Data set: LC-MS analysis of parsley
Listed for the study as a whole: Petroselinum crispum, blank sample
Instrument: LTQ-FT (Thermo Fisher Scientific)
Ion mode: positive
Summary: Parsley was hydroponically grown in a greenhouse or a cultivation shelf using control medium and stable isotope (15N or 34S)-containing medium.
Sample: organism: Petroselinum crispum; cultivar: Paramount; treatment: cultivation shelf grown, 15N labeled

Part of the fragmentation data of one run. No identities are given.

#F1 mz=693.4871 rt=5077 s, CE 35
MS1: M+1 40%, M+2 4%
strong (>30%): 451.2812 452.3577
medium (5-30%): 347.3485 522.0577 562.5593 609.5818 617.6811 631.6296 648.6826 649.9835 657.4171 661.8477 663.1351 663.7453 665.9950 675.6818 676.5937 677.5461

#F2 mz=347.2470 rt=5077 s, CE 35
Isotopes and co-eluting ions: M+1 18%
strong (>30%): 163.1082 207.0689 208.0889 209.1421 287.2506 329.3489
medium (5-30%): 120.9713 149.1184 161.0618 162.1662 175.0665 177.0869 189.0963 190.1336 195.1684 233.2693 245.2318 301.2638

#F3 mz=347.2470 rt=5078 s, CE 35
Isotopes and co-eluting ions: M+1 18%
strong (>30%): 163.0667 189.0891 190.0760 207.1010 208.0941 209.1110 287.2763 329.3099
medium (5-30%): 149.0330 161.0174 162.1660 164.0294 175.0675 177.0545 191.0735 195.0428 288.2934 301.3041

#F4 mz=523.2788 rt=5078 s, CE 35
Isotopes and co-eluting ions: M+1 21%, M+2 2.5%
strong (>30%): 337.3433
medium (5-30%): 505.3287
weak (<5%): 504.6061

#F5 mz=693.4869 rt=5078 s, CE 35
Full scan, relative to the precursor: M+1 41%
strong (>30%): 451.4594
medium (5-30%): 321.1371 345.3067 347.4288 349.0623 450.2145 551.5092 591.7476 615.1959 633.5184 646.9920 647.6465 649.5779 657.5620 674.8254 675.6474
weak (<5%): 563.6844 577.4148

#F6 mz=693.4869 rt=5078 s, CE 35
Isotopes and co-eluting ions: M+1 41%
strong (>30%): 451.3607
medium (5-30%): 336.3133 452.3226 472.4595 505.3547 513.8229 609.6116 621.6310 631.6621 635.6715 648.5041 649.7473 663.6544 666.5033 675.7468 676.5807 677.6299 685.3546

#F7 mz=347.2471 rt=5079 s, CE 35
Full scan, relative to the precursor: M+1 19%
strong (>30%): 163.0860 207.0655 208.1277 287.2153 329.2662
medium (5-30%): 135.0611 148.9967 161.0772 162.0840 175.1062 177.1324 189.0695 190.1463 195.1719 209.1600 245.2275 275.2095 301.3716

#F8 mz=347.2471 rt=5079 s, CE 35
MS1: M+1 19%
strong (>30%): 163.0705 190.0558 207.0637 208.1089 209.1023 287.2842 329.2946
medium (5-30%): 149.0362 161.0619 162.0882 164.0535 175.0694 189.1264 195.2322 275.2182 288.3516 301.2791 330.2750

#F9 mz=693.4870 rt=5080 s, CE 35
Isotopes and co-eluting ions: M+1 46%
strong (>30%): 451.4529 675.6078
medium (5-30%): 341.2233 347.4270 399.4519 535.4249 609.8759 619.3773 631.2900 633.2886 638.8128 649.7409 675.0026
weak (<5%): 304.2604 342.2341 520.5385 557.5865 657.8823

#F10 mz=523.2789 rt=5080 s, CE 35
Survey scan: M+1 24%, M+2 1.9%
strong (>30%): 337.3140
medium (5-30%): 505.3326
weak (<5%): 504.6109

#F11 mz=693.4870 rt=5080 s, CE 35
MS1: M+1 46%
strong (>30%): 451.3611 675.7017 676.6739
medium (5-30%): 399.3280 400.3972 427.1121 450.6823 452.5252 535.6827 579.0175 590.6253 615.5826 632.4717 633.4509 661.5989 662.5479 663.3504 683.2166

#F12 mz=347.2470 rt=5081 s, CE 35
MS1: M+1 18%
strong (>30%): 163.0476 190.1158 207.0886 208.1345 209.1844 287.2563 329.2960
medium (5-30%): 148.0313 149.0792 161.0685 162.0962 175.1091 177.0100 189.1145 195.1673 233.2229 275.2884 301.3018

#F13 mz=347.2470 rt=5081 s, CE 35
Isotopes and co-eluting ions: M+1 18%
strong (>30%): 163.0491 190.0371 207.0849 208.1111 209.0761 287.2619 288.3412 329.2841 330.3392
medium (5-30%): 149.0188 161.0799 162.1410 164.0931 175.0037 189.0128 191.1028 195.1237 301.2645

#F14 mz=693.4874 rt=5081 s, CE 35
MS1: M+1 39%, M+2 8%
strong (>30%): 451.4972 675.6752
medium (5-30%): 433.4495 436.9961 483.5436 489.4230 505.1880 509.5788 513.4178 519.8792 589.4647 609.6269 633.4739 644.7532 647.1144 649.6810 656.4445 674.5447

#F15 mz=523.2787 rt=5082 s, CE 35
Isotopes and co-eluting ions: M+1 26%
strong (>30%): 337.3564
medium (5-30%): 504.6611 505.4421

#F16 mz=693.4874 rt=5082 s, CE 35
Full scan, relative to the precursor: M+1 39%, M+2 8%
strong (>30%): 451.3934 452.5076 675.6230 676.5373
medium (5-30%): 348.3601 373.4122 387.2458 521.7363 522.8040 559.5064 572.8834 609.5220 631.4534 633.2913 647.6877 648.6573 649.7352 677.3456

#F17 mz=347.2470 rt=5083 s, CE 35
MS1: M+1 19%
strong (>30%): 163.0643 190.1357 207.0757 208.0996 209.1659 287.2552 329.3106
medium (5-30%): 149.0687 161.0583 162.0024 175.1116 177.1079 189.0906 195.0834 233.2892 275.3058 301.3033 330.3318

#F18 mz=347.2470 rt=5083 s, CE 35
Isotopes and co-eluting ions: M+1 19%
strong (>30%): 163.0788 190.0070 207.0567 208.0870 209.1157 287.2603 329.2929
medium (5-30%): 149.0686 161.0596 162.0714 164.0912 175.1756 177.0378 189.0531 195.1144 288.2517 301.2759 330.3716

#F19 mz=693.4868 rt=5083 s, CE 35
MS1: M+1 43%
strong (>30%): 451.4440 609.5579 674.9335 675.6199
medium (5-30%): 333.4067 347.2135 477.4081 499.5170 505.5746 509.6657 521.3027 563.5639 565.4911 574.4003 647.5818 649.2221 649.8569 655.1161

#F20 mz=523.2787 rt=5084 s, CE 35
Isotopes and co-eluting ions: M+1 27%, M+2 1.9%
strong (>30%): 337.3334
medium (5-30%): 505.4730
weak (<5%): 504.5089

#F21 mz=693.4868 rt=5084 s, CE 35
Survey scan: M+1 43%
strong (>30%): 451.4061 452.4327 521.5969 609.3953 675.6670 676.5379
medium (5-30%): 308.3741 347.3320 366.3546 421.4929 496.4802 505.5795 545.7481 550.1306 620.8270 634.0192 647.4720 650.6050

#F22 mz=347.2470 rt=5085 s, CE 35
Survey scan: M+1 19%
strong (>30%): 163.0992 207.0345 208.1466 287.2374 329.2682
medium (5-30%): 121.0811 135.0208 149.0790 161.0656 162.1480 175.0999 189.0895 190.0320 195.0804 209.0842 245.1729 275.1749 301.2817

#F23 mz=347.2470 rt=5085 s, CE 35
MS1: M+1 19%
strong (>30%): 163.0737 190.0440 207.0844 208.0984 209.1017 287.2973 329.3393
medium (5-30%): 149.0590 161.0504 162.0966 164.0690 175.0674 189.0399 195.1013 233.2957 288.3074 301.3259 330.3293

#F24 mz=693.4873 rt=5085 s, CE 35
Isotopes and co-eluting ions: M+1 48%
strong (>30%): 451.4044 649.4980 674.5421 675.6523
medium (5-30%): 296.2058 347.2495 498.2834 507.4113 563.6823 565.6153 567.6945 589.4658 591.5692 607.2841 608.6242 619.2946 646.9179 663.4695

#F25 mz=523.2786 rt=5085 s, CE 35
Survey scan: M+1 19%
strong (>30%): 337.3781
medium (5-30%): 504.4623 505.3314

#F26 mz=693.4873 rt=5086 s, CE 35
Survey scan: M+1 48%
strong (>30%): 451.3193 675.5323 676.5540
medium (5-30%): 348.0039 353.3962 400.7789 452.2963 476.4621 480.2778 545.3657 546.4911 557.7670 609.6066 633.5613 636.0639 649.2414 649.8687 663.3238

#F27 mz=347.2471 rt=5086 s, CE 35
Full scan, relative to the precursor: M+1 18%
strong (>30%): 163.0221 190.1158 207.0556 208.0805 209.0724 287.2312 329.2737
medium (5-30%): 121.0735 135.0635 149.1264 161.0586 162.0248 175.1362 189.0418 195.1153 233.1901 275.3295 301.3365

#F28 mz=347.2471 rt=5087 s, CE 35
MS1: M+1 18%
strong (>30%): 163.0787 189.0642 190.0584 207.0865 208.0887 209.0993 287.3052 329.2827
medium (5-30%): 149.0683 161.0392 162.1304 164.0713 175.1070 195.1324 245.2388 288.3538 301.2647 330.3931

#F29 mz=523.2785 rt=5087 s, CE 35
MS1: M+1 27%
strong (>30%): 337.3240
medium (5-30%): 504.5750 505.3478

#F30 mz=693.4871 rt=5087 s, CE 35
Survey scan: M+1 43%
strong (>30%): 451.2305 674.7473 675.6119
medium (5-30%): 271.1219 286.0256 347.3021 426.4193 509.5683 545.3353 551.6186 563.6747 579.4637 609.5165 631.6487 635.6509 647.3298 649.8034 676.6162

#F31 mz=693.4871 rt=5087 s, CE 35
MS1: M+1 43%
strong (>30%): 451.5223 452.4764 610.5608 650.4985 675.9195 676.6058
medium (5-30%): 199.1561 427.4164 468.2080 473.3928 492.5706 514.2713 520.5089 556.4088 590.1042 632.7204 663.6398 677.3095

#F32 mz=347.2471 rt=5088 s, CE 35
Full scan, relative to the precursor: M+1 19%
strong (>30%): 163.0227 207.0793 208.1203 287.2519 329.2806
medium (5-30%): 121.0732 149.0127 161.0211 162.0318 175.1066 177.1070 189.0422 190.0238 195.1420 209.1218 245.2195 301.3641 311.2799

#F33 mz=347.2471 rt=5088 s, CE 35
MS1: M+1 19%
strong (>30%): 163.0641 190.1335 207.0939 208.1053 209.0923 287.2631 329.2944
medium (5-30%): 149.0072 161.0444 162.1552 164.0684 175.1555 189.0281 195.1599 275.3115 288.2764 301.3090 330.3427

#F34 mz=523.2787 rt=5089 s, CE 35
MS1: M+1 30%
strong (>30%): 337.2957
medium (5-30%): 504.5632 505.4257

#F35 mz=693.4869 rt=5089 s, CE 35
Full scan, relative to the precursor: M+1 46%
strong (>30%): 347.2882 451.4808 563.5069 649.5119 657.0837 661.6918 674.9609 675.6533
medium (5-30%): 419.4829 433.5167 519.5143 520.3971 602.0186 609.6392 633.6454 647.6004 651.4692 669.8671

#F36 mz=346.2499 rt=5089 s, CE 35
strong (>30%): 163.1341 207.0739 208.0933 287.3467 329.3397
medium (5-30%): 149.0703 161.0181 162.0825 175.0621 189.0556 190.0685 195.0590 209.1465 245.2156 285.2451 286.2422 327.3404 328.2831

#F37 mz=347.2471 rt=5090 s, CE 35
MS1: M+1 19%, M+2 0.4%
strong (>30%): 163.0539 207.0846 209.1316 287.2433 329.2714
medium (5-30%): 135.0941 149.1222 161.0694 162.0777 175.0373 177.1492 189.0386 190.0456 195.1433 208.0746 233.2260 275.2698 301.2397

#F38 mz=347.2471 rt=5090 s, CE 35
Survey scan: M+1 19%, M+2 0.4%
strong (>30%): 163.0684 189.0264 190.0592 207.1126 208.0677 209.1867 287.2655 329.2999
medium (5-30%): 149.1303 161.0321 162.0408 164.0279 175.1447 177.0699 195.1725 233.2578 301.2911 330.3577

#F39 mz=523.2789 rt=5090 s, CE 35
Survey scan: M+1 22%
strong (>30%): 337.3305
medium (5-30%): 504.4146 505.3213

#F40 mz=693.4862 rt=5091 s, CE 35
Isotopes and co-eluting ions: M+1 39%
strong (>30%): 451.3717 633.4539 675.3618
medium (5-30%): 345.4189 393.3937 437.3132 463.2894 479.2563 547.8690 596.4465 609.6625 631.5356 650.1373 657.6128 665.1354 669.9239 674.4616 684.7200

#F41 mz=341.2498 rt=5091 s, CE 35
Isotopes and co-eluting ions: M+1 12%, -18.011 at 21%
strong (>30%): 323.2804
medium (5-30%): 121.0196 135.0585 217.1965 229.1754 231.2497 247.2625
weak (<5%): 149.1259 151.0849 191.1349 203.2172 245.2508 257.2125 259.2797 271.2192 285.2757 299.2983 305.2073

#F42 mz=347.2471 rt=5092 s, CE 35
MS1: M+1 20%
strong (>30%): 163.0485 207.0446 208.1008 209.2055 287.2623 329.2432
medium (5-30%): 121.0473 149.0962 161.0589 162.1838 175.1541 177.1513 189.0910 190.0839 195.1508 245.2162 286.3286 301.3632

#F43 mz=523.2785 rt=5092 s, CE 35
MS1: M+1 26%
strong (>30%): 337.3405
medium (5-30%): 504.6030 505.4073
weak (<5%): 185.1004

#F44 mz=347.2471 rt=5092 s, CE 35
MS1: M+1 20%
strong (>30%): 163.0695 190.0755 207.1333 208.1163 209.1356 287.2852 329.3268
medium (5-30%): 149.0359 161.0685 162.1137 164.1264 175.0549 177.0665 189.0607 195.1739 233.2861 301.3185 330.2825

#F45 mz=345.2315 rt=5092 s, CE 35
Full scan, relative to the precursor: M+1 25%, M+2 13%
strong (>30%): 207.0973 245.1568 285.2471 327.3419
medium (5-30%): 173.1179 187.1744 189.0997 195.1535 201.1891 215.1153 221.1811 229.2104 235.2053 246.1159 247.1588 273.2498 309.2760 326.6756

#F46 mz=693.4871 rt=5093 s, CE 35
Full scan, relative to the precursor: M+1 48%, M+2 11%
strong (>30%): 451.3229 674.7110 675.7110
medium (5-30%): 345.0563 347.3837 371.2228 415.4452 519.6887 563.5386 609.4669 633.5840 635.2921 646.9236 647.5622 649.7525 657.2938 669.3459 683.8779

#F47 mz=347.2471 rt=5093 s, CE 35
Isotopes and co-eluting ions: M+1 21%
strong (>30%): 163.1302 190.0157 207.0404 208.1225 209.1042 287.2849 329.3117
medium (5-30%): 149.0838 161.0893 162.0692 175.0697 189.0515 195.0381 233.2522 245.3053 286.2963 301.3371 328.3882

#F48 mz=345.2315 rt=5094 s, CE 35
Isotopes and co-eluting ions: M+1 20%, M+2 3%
strong (>30%): 187.1080 207.0554 245.0989 285.2629 327.3077
medium (5-30%): 173.0948 189.1612 195.0789 201.0889 221.1151 229.2047 235.2351 243.1489 246.1772 247.2491 273.2614 299.2812 309.2494

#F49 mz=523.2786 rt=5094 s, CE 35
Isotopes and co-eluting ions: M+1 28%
strong (>30%): 337.3583
medium (5-30%): 505.3978
weak (<5%): 185.0026

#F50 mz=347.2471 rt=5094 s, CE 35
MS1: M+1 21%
strong (>30%): 163.0663 190.0400 207.0712 208.0899 209.0690 287.2692 329.3122
medium (5-30%): 135.0717 149.0107 161.0799 162.1131 164.0643 175.0592 189.1083 195.1191 288.2856 301.2952 330.3062

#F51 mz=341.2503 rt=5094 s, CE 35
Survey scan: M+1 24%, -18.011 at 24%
strong (>30%): 323.3236
medium (5-30%): 121.0891 135.0990 217.1833 231.1218 247.2369
weak (<5%): 107.0226 109.1293 149.1707 151.0305 161.0694 189.0570 243.1864 245.1996 259.2370 285.1973 299.2126 305.2224

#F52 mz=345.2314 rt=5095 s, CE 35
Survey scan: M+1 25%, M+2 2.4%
strong (>30%): 207.1468 245.1192 285.2614 327.2085
medium (5-30%): 161.1089 173.1054 187.1077 189.0790 195.0184 201.1272 215.1763 221.0970 229.2073 235.2531 246.1661 247.2348 273.1917 299.3346

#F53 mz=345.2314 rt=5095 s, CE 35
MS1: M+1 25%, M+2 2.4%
strong (>30%): 163.0518 190.0926 207.0955 208.0933 286.2545 287.2831 329.3120
medium (5-30%): 149.1081 161.0409 162.1128 175.1357 189.1092 195.1457 209.1230 245.1565 246.2268 301.3252 328.2139

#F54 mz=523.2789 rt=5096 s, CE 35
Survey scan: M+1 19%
strong (>30%): 337.3502
medium (5-30%): 504.4828 505.2960
weak (<5%): 185.0847

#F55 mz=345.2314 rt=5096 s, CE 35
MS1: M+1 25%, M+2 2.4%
strong (>30%): 187.0335 207.0358 245.1330 285.2491 327.3193
medium (5-30%): 163.0876 173.0957 189.1739 195.1038 201.0995 221.1143 235.1548 246.1563 247.1371 273.2147 286.2559 299.2209 328.3016

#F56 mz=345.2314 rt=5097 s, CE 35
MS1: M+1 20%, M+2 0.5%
strong (>30%): 207.1846 245.1379 285.2592 327.2413
medium (5-30%): 172.9906 187.0686 195.0706 201.1499 215.1241 221.1590 229.1165 231.1805 235.2711 243.2099 246.2090 247.1592 273.2624 309.2855

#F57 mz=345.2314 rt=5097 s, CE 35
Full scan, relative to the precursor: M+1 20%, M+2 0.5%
strong (>30%): 163.1910 207.0805 208.1160 286.3184 287.3118 328.2656 329.2567
medium (5-30%): 149.0578 161.0719 175.0670 187.1480 188.1384 189.0499 190.0511 195.1073 209.1889 245.2567 246.1591

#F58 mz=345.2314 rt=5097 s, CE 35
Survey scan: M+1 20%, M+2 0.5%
strong (>30%): 207.1095 245.1694 285.2326 327.3394
medium (5-30%): 163.1064 173.0323 187.0579 189.0789 195.1979 201.1052 229.2170 231.2466 235.1438 246.1701 247.1414 273.3036 286.2461 328.2996

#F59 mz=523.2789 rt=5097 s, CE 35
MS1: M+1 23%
strong (>30%): 337.3356
medium (5-30%): 504.5375 505.3502
weak (<5%): 185.1540

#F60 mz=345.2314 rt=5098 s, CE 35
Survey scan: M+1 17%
strong (>30%): 245.1392 285.2377 327.2877
medium (5-30%): 173.0862 187.0297 189.1136 195.0970 201.1183 207.1319 215.1255 221.1495 229.2018 235.2448 246.2242 247.1617 273.2538 299.2826 309.3000

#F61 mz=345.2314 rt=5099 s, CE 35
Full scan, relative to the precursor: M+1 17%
strong (>30%): 187.0520 207.0438 245.1405 285.2123 286.2425 327.3079
medium (5-30%): 173.0470 195.1566 201.0415 215.0468 221.0361 229.1481 231.2267 235.1346 246.1992 247.1533 273.2567 328.2419

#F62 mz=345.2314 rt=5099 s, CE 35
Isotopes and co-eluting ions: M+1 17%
strong (>30%): 163.0641 207.1628 208.0986 286.3212 287.2704 328.2821 329.3251
medium (5-30%): 162.1154 187.1039 188.1127 189.1125 190.1211 195.0909 202.2058 209.1938 245.1994 246.1698 247.1689

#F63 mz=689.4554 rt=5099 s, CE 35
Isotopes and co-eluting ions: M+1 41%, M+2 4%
strong (>30%): 495.5946 671.0723 671.7176
medium (5-30%): 345.3450 373.1409 470.2061 527.5142 531.9884 558.9294 561.2302 601.6461 605.0496 629.8962 644.8256 656.7755 663.8185 669.9603 674.3430

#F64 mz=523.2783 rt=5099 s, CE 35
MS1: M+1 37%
strong (>30%): 337.3402
medium (5-30%): 504.5695 505.4726
weak (<5%): 185.0086

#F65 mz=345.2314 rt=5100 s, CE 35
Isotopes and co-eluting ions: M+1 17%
strong (>30%): 207.0646 245.0689 285.2209 327.3233
medium (5-30%): 173.1146 187.1141 189.0631 195.1539 201.0116 221.2200 229.1318 231.2766 235.0382 246.1067 247.1330 273.3018 299.2224 309.3534

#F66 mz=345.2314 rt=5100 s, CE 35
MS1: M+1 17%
strong (>30%): 187.0910 207.0758 245.1055 285.2158 286.2745 327.3184
medium (5-30%): 173.0725 189.0858 195.1028 201.1471 215.1869 221.1036 229.1474 246.1431 247.1763 273.2077 299.2156 328.3583

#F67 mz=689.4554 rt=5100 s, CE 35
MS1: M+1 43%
strong (>30%): 495.6063 547.5261 670.7592 671.6099
medium (5-30%): 209.9020 345.3579 361.2731 459.5640 475.4216 485.2255 491.7697 558.5078 631.3486 645.3098 652.7141 655.5543 657.4715 672.5285

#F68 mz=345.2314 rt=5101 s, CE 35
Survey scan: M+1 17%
strong (>30%): 246.1652 286.2808 328.3091
medium (5-30%): 163.0736 187.0891 188.0636 190.1328 195.0771 202.1873 207.1138 208.1559 245.1632 247.1306 248.1129 274.2994 285.2666 300.1928 329.3796

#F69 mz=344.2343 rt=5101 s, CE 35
strong (>30%): 245.0976 285.2492 327.3911
medium (5-30%): 173.1350 187.1277 195.1789 201.2007 206.1278 207.1495 215.0824 229.1160 243.1461 244.1097 246.1161 247.2034 273.2325 284.2606 326.3458

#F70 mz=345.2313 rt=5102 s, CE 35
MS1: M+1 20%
strong (>30%): 207.0851 245.1684 285.2255 327.2789
medium (5-30%): 161.1180 173.0894 187.1332 189.0776 195.2047 201.1557 215.1862 221.1638 229.2584 235.2146 246.1695 247.1713 273.2585 299.3383

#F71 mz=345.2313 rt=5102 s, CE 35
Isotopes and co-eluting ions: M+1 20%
strong (>30%): 207.1431 245.1150 285.2290 286.2246 327.2894
medium (5-30%): 163.0387 173.1128 187.0776 195.0140 201.1209 229.1388 235.1714 246.1392 247.2301 273.2916 299.2754 309.2755 328.2613

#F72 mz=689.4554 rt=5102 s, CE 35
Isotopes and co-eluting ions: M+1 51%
strong (>30%): 361.4166 409.3317 430.9066 604.4134 643.5688 670.6267 671.4095
medium (5-30%): 439.2154 447.4932 479.1489 480.2627 499.3411 520.6234 545.6075 605.6608 642.5081 645.2406 647.7671

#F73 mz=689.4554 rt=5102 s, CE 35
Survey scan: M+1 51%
strong (>30%): 345.3729 346.2054 361.2479 382.2781 475.8694 478.3963 495.5750 517.3595 518.2201 541.5770 560.2927 629.5849 671.5841 672.5021 673.8062
medium (5-30%): 371.0972 615.9661 642.8381

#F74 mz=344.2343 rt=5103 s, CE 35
strong (>30%): 187.0884 245.1176 285.2675 327.2731
medium (5-30%): 173.1446 186.0914 195.1287 201.1365 206.0959 207.1727 229.1520 231.1669 243.2211 244.1980 246.1257 247.1867 273.3412 299.2993
